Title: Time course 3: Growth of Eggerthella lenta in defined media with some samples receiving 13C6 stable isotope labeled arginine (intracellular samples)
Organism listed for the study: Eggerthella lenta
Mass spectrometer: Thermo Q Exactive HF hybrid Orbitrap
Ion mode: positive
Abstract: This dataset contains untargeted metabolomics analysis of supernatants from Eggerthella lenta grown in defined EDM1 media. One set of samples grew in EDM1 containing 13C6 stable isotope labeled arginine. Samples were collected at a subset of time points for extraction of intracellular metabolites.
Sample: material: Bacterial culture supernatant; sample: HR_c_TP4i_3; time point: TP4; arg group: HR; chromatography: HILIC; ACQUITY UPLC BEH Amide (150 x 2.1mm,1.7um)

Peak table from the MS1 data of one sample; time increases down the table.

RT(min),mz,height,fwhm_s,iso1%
3.03,219.048,4.7e4,19,-
3.03,74.109,4.4e4,32,-
3.03,318.264,4.4e4,10,-
3.04,213.213,1.3e5,20,-
3.04,196.119,7.8e4,54,-
3.04,400.822,5.3e4,8,-
3.04,434.822,3.9e4,36,-
3.05,214.119,9.7e4,17,-
3.05,213.975,4.0e4,17,-
3.06,214.124,7.5e4,10,-
3.08,214.064,1.1e5,4,-
3.08,215.105,1.1e5,5,-
3.08,198.196,7.9e4,7,-
3.09,142.004,1.6e5,5,-
3.09,89.507,1.3e5,54,-
3.09,300.200,1.0e5,7,37
3.09,84.045,5.2e4,35,-
3.09,194.118,5.2e4,34,-
3.10,214.033,3.1e5,38,-
3.10,141.952,1.8e5,9,-
3.10,141.928,7.0e4,39,-
3.10,182.940,6.7e4,12,-
3.10,99.014,6.1e4,3,-
3.10,223.054,5.6e4,20,-
3.10,258.886,4.1e4,4,-
3.11,196.184,9.8e4,13,-
3.11,226.012,9.1e4,31,-
3.11,197.168,8.2e4,14,-
3.11,140.967,7.0e4,11,-
3.11,112.076,4.7e4,111,-
3.11,366.798,4.5e4,5,-
3.11,181.170,4.5e4,17,-
3.11,178.035,4.1e4,39,-
3.11,176.960,3.7e4,22,-
3.12,198.177,2.9e5,25,-
3.12,196.161,2.2e5,6,-
3.13,196.180,2.2e5,26,-
3.13,214.067,2.0e5,5,-
3.13,158.024,1.2e5,6,-
3.13,74.099,1.1e5,3,-
3.13,272.186,7.1e4,6,-
3.13,141.970,6.7e4,5,-
3.13,214.135,6.0e4,5,-
3.13,234.115,5.5e4,65,-
3.13,196.149,5.1e4,6,-
3.13,183.032,4.6e4,22,-
3.13,74.101,3.9e4,3,-
3.13,146.027,3.6e4,7,-
3.14,214.116,1.3e5,4,-
3.14,198.196,8.7e4,10,-
3.14,240.233,5.3e4,6,-
3.14,141.991,5.1e4,8,-
3.14,200.075,4.6e4,20,-
3.14,371.316,3.9e4,38,-
3.14,118.123,1.8e5,8,-
3.14,214.972,1.4e5,11,-
3.14,192.160,1.1e5,8,-
3.14,196.156,9.6e4,4,-
3.14,214.053,8.0e4,5,-
3.14,99.969,4.7e4,5,-
3.14,363.790,3.9e4,5,-
3.14,202.090,3.9e4,5,-
3.15,99.014,6.0e4,4,-
3.15,233.122,5.1e4,21,-
3.15,111.055,4.2e4,16,-
3.18,197.168,9.4e4,24,-
3.18,210.185,3.7e4,16,-
3.19,83.060,2.2e5,16,-
3.19,115.964,1.0e5,43,-
3.19,228.008,5.6e4,32,-
3.19,215.157,5.5e4,19,-
3.19,78.042,5.4e4,18,-
3.19,206.067,5.0e4,15,-
3.19,302.270,4.9e4,7,-
3.19,313.929,4.5e4,16,-
3.19,404.301,4.5e4,8,-
3.19,237.232,4.4e4,5,-
3.19,119.975,3.8e4,14,-
3.20,60.045,4.8e5,38,-
3.20,176.074,1.4e5,29,-
3.20,142.004,1.4e5,5,-
3.20,96.961,1.1e5,40,-
3.20,182.973,7.3e4,7,-
3.20,94.065,5.7e4,5,-
3.20,201.976,5.3e4,77,-
3.20,437.797,4.3e4,23,-
3.20,407.823,4.2e4,35,-
3.20,432.823,4.0e4,5,-
3.20,88.095,3.7e4,23,-
3.20,187.017,3.7e4,3,-
3.20,152.048,3.7e4,20,-
3.21,139.999,1.1e5,5,-
3.21,99.055,5.2e4,5,-
3.21,184.134,4.7e4,58,-
3.21,198.174,6.8e4,5,-
3.21,140.967,4.9e4,9,-
3.22,182.998,7.0e4,6,-
3.22,139.089,4.8e4,13,-
3.23,160.133,3.1e5,9,-
3.23,187.144,2.7e5,6,-
3.23,214.030,2.5e5,12,-
3.23,138.098,7.2e4,4,-
3.23,99.014,5.4e4,10,-
3.23,304.285,4.0e4,24,-
3.23,74.101,4.0e4,7,-
3.25,142.004,1.6e5,13,-
3.26,231.103,5.1e4,5,-
3.28,208.154,1.5e5,14,-
3.28,313.144,5.3e4,27,-
3.28,141.991,4.6e4,4,-
3.29,146.097,3.9e4,12,-
3.30,214.119,9.9e4,16,-
3.30,215.104,9.0e4,7,-
3.30,198.195,7.9e4,8,-
3.31,220.118,8.3e4,5,-
3.31,214.127,5.6e4,18,-
3.31,178.134,4.6e4,8,-
3.31,437.797,3.9e4,5,-
3.31,210.149,3.8e4,7,-
3.31,81.045,3.6e4,18,-
3.32,92.037,5.1e5,29,-
3.32,159.121,2.0e5,199,-
3.32,103.087,8.0e4,68,-
3.32,196.220,7.0e4,34,-
3.32,99.969,5.4e4,6,-
3.32,245.096,5.3e4,6,-
3.32,258.886,3.8e4,8,-
3.33,184.989,9.4e4,15,-
3.33,196.155,8.5e4,21,-
3.33,182.972,5.9e4,17,-
3.34,237.006,2.2e5,6,-
3.35,215.105,9.2e4,10,-
3.35,214.060,8.1e4,8,-
3.36,198.196,7.6e4,13,-
3.37,170.081,1.5e5,26,-
3.37,197.168,9.7e4,13,-
3.37,377.957,4.6e4,5,-
3.37,188.129,3.8e4,7,-
3.38,231.130,5.4e4,5,-
3.39,140.967,4.2e4,6,-
3.39,146.988,3.8e4,14,-
3.40,214.056,8.8e4,9,-
3.40,158.024,6.5e4,5,-
3.40,176.960,4.4e4,16,-
3.40,268.140,3.9e4,12,-
3.40,215.035,3.8e4,7,-
3.40,165.114,3.8e4,26,-
3.41,214.145,2.4e5,3,-
3.41,141.928,6.1e4,15,-
3.41,142.159,5.5e4,12,-
3.41,217.098,5.5e4,13,-
3.41,196.190,5.1e4,8,-
3.42,198.177,2.6e5,9,-
3.42,182.978,1.5e5,21,-
3.42,141.954,1.5e5,10,-
3.42,182.998,5.0e4,8,-
3.42,343.212,4.0e4,42,-
3.43,214.112,2.1e5,12,-
3.43,141.953,1.8e5,20,-
3.43,182.976,1.7e5,48,-
3.43,93.040,4.2e4,12,-
3.47,214.071,3.1e5,12,-
3.47,197.169,6.9e4,4,-
3.47,200.074,4.0e4,25,-
3.48,214.034,2.8e5,12,-
3.48,184.990,8.4e4,8,-
3.48,233.122,5.6e4,17,-
3.48,217.098,5.1e4,5,-
3.48,130.098,4.5e4,46,-
3.48,121.065,4.0e4,38,-
3.48,227.220,3.9e4,6,-
3.49,300.199,2.7e5,5,27
3.49,196.121,7.2e4,10,-
3.49,141.929,5.3e4,11,-
3.49,599.391,4.5e4,5,-
3.50,214.067,1.8e5,12,-
3.50,196.150,5.4e4,11,-
3.51,196.187,6.5e4,9,-
3.51,140.967,5.4e4,8,-
3.51,141.969,5.1e4,18,-
3.52,181.170,4.0e4,2,-
3.53,214.148,2.7e5,5,-
3.53,137.108,5.1e4,21,-
3.53,183.030,5.1e4,39,-
3.53,179.064,3.8e4,11,-
3.53,309.895,3.7e4,5,-
3.53,213.974,3.6e4,4,-
3.54,140.144,6.0e4,12,-
3.55,118.068,5.0e4,9,-
3.55,90.507,4.3e4,10,-
3.56,214.064,1.3e5,8,-
3.58,462.147,4.7e4,13,-
3.58,214.204,4.7e4,39,-
3.59,196.218,5.5e4,7,-
3.60,144.989,6.7e4,10,-
3.60,213.208,6.5e4,6,-
3.60,196.118,6.3e4,3,-
3.60,437.797,4.3e4,8,-
3.60,336.311,3.8e4,36,-
3.60,214.112,2.0e5,13,-
